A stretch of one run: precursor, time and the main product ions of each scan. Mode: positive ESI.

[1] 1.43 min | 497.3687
[184.073, 999]
[185.076, 289]
[479.332, 123]
[125.000, 56]
[86.098, 29]
[104.108, 25]
[495.761, 15]
[314.277, 14]

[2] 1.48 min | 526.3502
[526.346, 999]
[467.273, 352]
[385.274, 122]
[508.284, 99]
[104.108, 37]
[337.275, 36]
[423.243, 31]
[483.238, 29]
[468.342, 26]
[425.163, 24]
[465.239, 15]
[343.283, 15]
[161.016, 15]
[470.249, 13]

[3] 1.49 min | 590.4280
[590.423, 999]
[531.247, 330]
[573.398, 216]
[291.231, 48]
[510.436, 45]
[447.256, 33]
[247.205, 30]
[133.087, 27]
[104.107, 23]
[407.257, 22]
[487.213, 19]
[89.060, 15]
[165.089, 14]
[121.062, 14]

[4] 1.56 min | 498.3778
[184.073, 999]
[480.335, 635]
[185.076, 473]
[186.077, 379]
[104.108, 215]
[105.111, 83]
[125.000, 81]
[315.281, 59]
[86.098, 49]
[496.760, 46]
[314.277, 28]
[421.260, 28]

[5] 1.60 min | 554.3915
[496.340, 999]
[184.073, 140]
[554.395, 115]
[478.330, 91]
[104.108, 28]

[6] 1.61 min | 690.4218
[526.304, 999]
[690.421, 667]
[518.322, 291]
[526.809, 270]
[104.108, 163]
[636.239, 101]
[534.295, 78]
[577.170, 76]
[633.201, 65]
[203.009, 62]
[577.151, 61]
[519.325, 59]
[496.352, 57]
[262.083, 56]

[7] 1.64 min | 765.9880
[518.321, 999]
[459.248, 259]
[765.982, 173]
[519.326, 125]
[460.252, 29]
[104.108, 24]
[313.276, 12]

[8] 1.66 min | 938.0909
[938.088, 999]
[518.323, 685]
[459.248, 152]
[773.967, 131]
[926.523, 111]
[519.325, 83]
[104.109, 67]
[881.459, 47]
[845.438, 33]
[774.479, 31]
[460.239, 30]
[496.324, 27]
[845.375, 27]
[878.561, 21]

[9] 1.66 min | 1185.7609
[1185.758, 999]
[518.322, 553]
[1013.659, 177]
[459.249, 82]
[1021.642, 56]
[1029.605, 39]
[104.106, 39]
[1011.150, 34]
[519.313, 23]
[1125.585, 20]
[1014.660, 18]
[1076.615, 15]
[519.341, 14]
[496.348, 14]

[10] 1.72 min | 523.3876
[184.074, 999]
[505.349, 488]
[185.077, 275]
[104.108, 175]
[125.000, 65]
[340.294, 52]
[105.111, 45]
[521.694, 42]
[86.098, 37]
[446.275, 24]
[258.111, 20]
[166.063, 20]

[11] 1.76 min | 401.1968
[401.202, 999]
[319.186, 135]
[281.177, 102]
[384.282, 61]
[383.281, 52]
[341.100, 33]
[343.196, 32]
[88.114, 29]
[343.182, 16]
[341.083, 16]
[341.199, 12]
[343.208, 8]

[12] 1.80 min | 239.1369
[239.140, 999]
[163.077, 395]
[197.087, 280]
[127.050, 203]
[105.036, 149]
[105.028, 61]
[155.044, 25]
[84.082, 18]

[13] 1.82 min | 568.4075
[510.356, 999]
[184.074, 328]
[509.266, 145]
[568.413, 143]
[550.330, 52]
[492.348, 45]
[104.109, 39]
[124.999, 11]
[86.098, 10]

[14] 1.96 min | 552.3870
[88.112, 999]
[492.161, 919]
[492.182, 480]
[387.219, 438]
[492.255, 384]
[492.141, 343]
[535.291, 229]
[533.357, 229]
[535.417, 172]
[517.332, 169]
[186.076, 135]
[535.373, 114]
[187.079, 102]
[355.079, 93]

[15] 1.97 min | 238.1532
[238.153, 999]
[84.083, 559]
[196.920, 202]
[196.105, 201]
[88.114, 180]
[196.143, 134]
[137.035, 84]
[151.092, 59]

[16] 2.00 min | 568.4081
[510.356, 999]
[568.409, 135]
[184.073, 128]
[492.344, 76]
[104.108, 25]

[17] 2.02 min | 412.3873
[412.387, 999]
[59.063, 407]
[100.113, 275]
[311.173, 145]
[395.333, 72]
[395.358, 54]
[359.339, 45]
[353.328, 45]
[235.202, 37]
[295.177, 31]
[325.289, 27]
[88.114, 22]
[83.084, 16]
[60.067, 14]

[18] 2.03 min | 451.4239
[352.322, 999]
[451.424, 719]
[100.114, 305]
[327.967, 204]
[335.295, 136]
[83.089, 63]
[308.126, 32]
[335.284, 29]
[329.987, 25]
[326.963, 25]
[317.181, 24]
[313.982, 24]
[314.000, 24]
[123.119, 20]

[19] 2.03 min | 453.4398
[319.197, 999]
[453.440, 466]
[393.232, 352]
[100.113, 249]
[102.130, 140]
[436.364, 101]
[400.336, 90]
[336.325, 80]
[411.236, 65]
[354.330, 61]
[329.967, 59]
[309.160, 45]
[409.217, 39]
[393.254, 38]

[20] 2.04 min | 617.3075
[532.343, 999]
[473.276, 360]
[473.253, 136]
[557.445, 79]
[453.211, 57]
[327.300, 48]
[557.231, 47]
[104.105, 31]
[146.981, 16]
[453.193, 14]

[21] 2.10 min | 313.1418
[149.024, 999]
[295.193, 942]
[91.056, 531]
[313.142, 248]
[205.085, 208]
[296.193, 113]
[65.039, 62]
[59.066, 58]
[222.119, 49]
[268.270, 18]
[142.108, 13]
[121.030, 12]

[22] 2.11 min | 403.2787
[403.279, 999]
[345.215, 180]
[311.238, 166]
[293.228, 114]
[343.135, 78]
[175.142, 72]
[131.087, 57]
[302.212, 42]
[284.271, 41]
[385.276, 36]
[211.153, 35]
[368.323, 35]
[343.207, 34]
[185.082, 33]

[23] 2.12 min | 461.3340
[399.247, 999]
[325.215, 517]
[281.221, 431]
[401.237, 294]
[280.215, 287]
[401.333, 245]
[341.234, 226]
[300.191, 212]
[401.282, 196]
[281.203, 182]
[295.199, 168]
[327.187, 133]
[401.315, 98]
[341.294, 90]

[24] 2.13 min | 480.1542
[281.050, 999]
[207.032, 508]
[223.063, 498]
[297.082, 441]
[463.132, 384]
[355.069, 358]
[371.101, 337]
[480.161, 108]
[266.995, 87]
[149.044, 84]
[360.219, 80]
[265.014, 73]
[265.035, 69]
[445.135, 56]

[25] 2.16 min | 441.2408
[441.240, 999]
[321.209, 503]
[340.218, 147]
[280.220, 143]
[59.062, 141]
[279.218, 133]
[381.272, 98]
[380.998, 69]
[381.243, 69]
[307.199, 62]
[299.182, 61]
[295.200, 61]
[381.316, 52]
[311.181, 47]

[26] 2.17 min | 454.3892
[320.197, 999]
[319.194, 347]
[454.387, 340]
[394.234, 291]
[100.113, 217]
[413.269, 159]
[295.196, 141]
[437.358, 58]
[391.350, 53]
[353.236, 45]
[83.087, 26]
[355.219, 26]
[301.151, 26]
[419.372, 23]

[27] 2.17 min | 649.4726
[649.470, 999]
[319.195, 719]
[393.231, 210]
[589.397, 15]
[375.221, 10]
[318.181, 8]

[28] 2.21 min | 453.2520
[319.194, 999]
[453.254, 457]
[393.231, 231]
[311.165, 38]
[337.205, 12]
[329.956, 11]

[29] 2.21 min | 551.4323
[295.196, 999]
[551.438, 727]
[313.204, 28]
[294.274, 12]
[184.078, 11]

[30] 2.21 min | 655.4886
[301.212, 999]
[655.485, 888]
[377.267, 767]
[535.459, 119]
[399.248, 99]
[595.505, 89]
[279.214, 51]
[301.082, 46]
[553.458, 26]
[325.214, 25]
[613.527, 21]
[376.077, 15]
[524.384, 11]

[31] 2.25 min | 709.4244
[649.403, 999]
[649.471, 930]
[319.195, 435]
[453.256, 258]
[393.235, 249]
[709.434, 148]
[453.189, 36]
[526.358, 16]
[650.411, 10]

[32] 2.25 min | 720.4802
[543.352, 999]
[720.474, 614]
[543.848, 286]
[660.449, 135]
[690.453, 120]
[506.378, 110]
[184.074, 109]
[240.104, 76]
[506.292, 74]
[377.271, 70]
[562.318, 47]
[543.386, 46]
[459.232, 42]
[660.307, 42]

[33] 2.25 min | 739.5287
[739.527, 999]
[385.288, 253]
[619.426, 76]
[679.407, 68]
[679.436, 65]
[184.080, 47]
[618.457, 43]
[307.269, 30]
[385.238, 26]
[679.497, 23]
[695.426, 11]
[581.343, 10]
[361.291, 8]

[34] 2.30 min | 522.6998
[184.073, 999]
[504.335, 545]
[104.109, 235]
[258.109, 139]
[125.003, 124]
[505.423, 83]
[86.096, 69]
[378.297, 48]
[361.324, 47]
[100.118, 37]
[55.056, 27]

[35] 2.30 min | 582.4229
[524.371, 999]
[184.073, 153]
[582.421, 110]
[506.363, 67]
[104.108, 20]
[522.694, 11]

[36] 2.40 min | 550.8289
[550.832, 999]
[506.360, 588]
[521.267, 305]
[184.075, 284]
[532.378, 157]
[104.107, 114]
[491.289, 82]
[524.383, 71]
[462.212, 62]
[311.034, 51]
[341.299, 46]
[462.179, 44]
[444.191, 43]
[251.963, 42]

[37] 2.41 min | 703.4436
[703.445, 999]
[562.321, 496]
[659.434, 221]
[561.825, 98]
[510.766, 79]
[562.835, 68]
[524.376, 41]
[184.074, 39]
[546.358, 34]
[577.288, 33]
[459.218, 32]
[562.804, 31]
[262.078, 29]
[659.459, 28]

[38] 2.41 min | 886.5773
[604.477, 999]
[321.210, 499]
[603.465, 412]
[322.214, 306]
[604.450, 287]
[546.357, 170]
[184.075, 168]
[868.528, 127]
[662.904, 120]
[850.496, 101]
[850.542, 101]
[855.552, 61]
[826.481, 60]
[104.107, 56]

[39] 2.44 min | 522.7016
[184.073, 999]
[459.212, 549]
[500.807, 441]
[506.369, 438]
[491.801, 328]
[506.340, 277]
[104.108, 254]
[504.328, 177]
[460.226, 158]
[136.934, 150]
[507.373, 133]
[505.422, 133]
[352.204, 111]
[492.302, 109]

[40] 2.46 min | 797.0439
[546.355, 999]
[524.371, 817]
[797.037, 646]
[487.280, 195]
[547.357, 115]
[506.362, 84]
[525.382, 74]
[184.072, 55]
[104.108, 36]
[341.304, 20]
[507.360, 14]
[488.289, 10]

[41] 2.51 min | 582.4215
[524.372, 999]
[582.425, 124]
[184.073, 103]
[506.362, 64]
[104.108, 21]

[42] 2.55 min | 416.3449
[88.114, 999]
[399.254, 556]
[416.349, 519]
[59.062, 166]
[296.198, 153]
[375.261, 130]
[371.257, 129]
[100.111, 120]
[399.332, 120]
[381.350, 112]
[287.133, 97]
[109.096, 90]
[381.322, 84]
[356.214, 72]

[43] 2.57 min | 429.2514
[295.195, 999]
[429.250, 978]
[369.232, 172]
[309.213, 115]
[313.205, 28]
[88.115, 23]
[412.180, 23]
[191.020, 13]
[294.284, 13]
[351.225, 12]
[411.234, 11]
[351.210, 10]

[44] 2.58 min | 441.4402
[321.210, 999]
[441.442, 355]
[88.113, 239]
[381.230, 181]
[322.211, 34]
[59.065, 24]
[381.266, 24]
[383.318, 21]
[268.982, 13]
[88.074, 11]
[381.289, 10]

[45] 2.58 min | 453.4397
[453.441, 999]
[100.112, 379]
[354.339, 280]
[436.374, 162]
[336.325, 83]
[239.146, 49]
[417.371, 45]
[393.235, 45]
[319.303, 43]
[240.150, 42]
[319.205, 34]
[393.164, 33]
[83.087, 33]
[352.192, 32]

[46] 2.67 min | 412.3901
[412.390, 999]
[59.063, 378]
[100.113, 264]
[395.355, 78]
[349.347, 67]
[353.270, 57]
[88.114, 52]
[377.342, 45]
[394.281, 28]
[325.188, 21]
[325.284, 21]
[395.335, 19]
[55.058, 19]
[395.383, 18]

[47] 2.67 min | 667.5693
[337.293, 999]
[667.568, 298]
[184.071, 64]
[397.241, 31]
[353.268, 28]
[649.429, 21]
[336.171, 17]
[563.363, 16]
[607.386, 13]

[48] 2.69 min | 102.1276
[102.130, 999]
[60.048, 397]
[60.085, 280]
[58.072, 12]
[74.099, 5]

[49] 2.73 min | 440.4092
[88.114, 999]
[306.229, 498]
[423.378, 494]
[175.049, 311]
[440.413, 220]
[100.113, 200]
[180.978, 134]
[423.248, 123]
[341.216, 111]
[270.142, 99]
[384.237, 98]
[405.358, 91]
[380.230, 88]
[320.229, 80]

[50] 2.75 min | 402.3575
[367.351, 999]
[342.100, 345]
[88.119, 297]
[100.114, 287]
[349.248, 278]
[367.273, 214]
[88.111, 207]
[319.206, 200]
[384.194, 146]
[379.047, 145]
[342.108, 138]
[74.100, 128]
[89.116, 88]
[111.077, 39]

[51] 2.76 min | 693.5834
[363.307, 999]
[337.295, 401]
[693.593, 373]
[649.442, 109]
[379.286, 95]
[321.213, 87]
[184.070, 70]
[337.184, 56]
[676.451, 48]
[337.123, 34]
[337.208, 34]
[336.204, 34]
[185.076, 33]
[691.249, 32]

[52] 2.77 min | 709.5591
[379.283, 999]
[353.266, 622]
[709.552, 163]
[692.419, 55]
[691.461, 31]
[649.309, 30]
[353.299, 25]
[351.322, 22]
[353.234, 17]
[184.067, 16]
[649.402, 15]
[353.208, 11]
[300.152, 10]

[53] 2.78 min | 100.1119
[55.058, 999]
[100.114, 845]
[83.087, 705]
[53.041, 42]
[54.891, 24]
[53.007, 13]

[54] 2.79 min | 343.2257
[343.221, 999]
[241.158, 479]
[287.162, 420]
[269.150, 314]
[325.211, 307]
[256.167, 255]
[88.118, 220]
[163.073, 217]
[297.217, 183]
[297.226, 165]
[269.163, 140]
[260.954, 137]
[231.096, 129]
[84.085, 117]

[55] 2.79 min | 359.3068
[342.100, 999]
[359.308, 803]
[341.308, 328]
[267.258, 309]
[341.291, 264]
[266.254, 193]
[249.247, 140]
[67.058, 109]
[265.254, 108]
[298.958, 102]
[95.088, 101]
[257.972, 92]
[165.161, 76]
[274.190, 74]

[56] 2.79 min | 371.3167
[354.346, 999]
[59.064, 248]
[371.316, 231]
[129.055, 84]
[178.159, 74]
[166.166, 71]
[88.118, 69]
[83.091, 67]
[109.101, 58]
[124.122, 41]
[355.074, 35]
[353.323, 35]
[129.064, 31]
[69.073, 31]

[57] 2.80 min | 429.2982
[429.301, 999]
[369.232, 70]
[384.328, 57]
[269.134, 47]
[88.113, 37]
[73.037, 19]
[312.991, 13]

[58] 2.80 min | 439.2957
[439.293, 999]
[305.234, 349]
[175.045, 169]
[256.998, 48]
[379.275, 39]
[360.015, 38]
[214.951, 29]
[59.064, 15]

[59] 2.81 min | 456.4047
[322.213, 999]
[396.251, 376]
[100.113, 341]
[321.209, 296]
[456.403, 288]
[306.227, 41]
[55.057, 21]
[356.973, 19]
[321.237, 18]
[88.112, 16]
[100.938, 13]
[395.261, 13]
[395.244, 13]

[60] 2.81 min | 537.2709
[477.250, 999]
[403.212, 315]
[537.268, 274]
[327.962, 50]
[403.190, 33]
[282.050, 28]
[520.158, 25]
[213.008, 24]
[447.227, 12]

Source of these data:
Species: Mus musculus
Material: plasma
Enos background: +/+
Genotype: db/m
Health: control
Project: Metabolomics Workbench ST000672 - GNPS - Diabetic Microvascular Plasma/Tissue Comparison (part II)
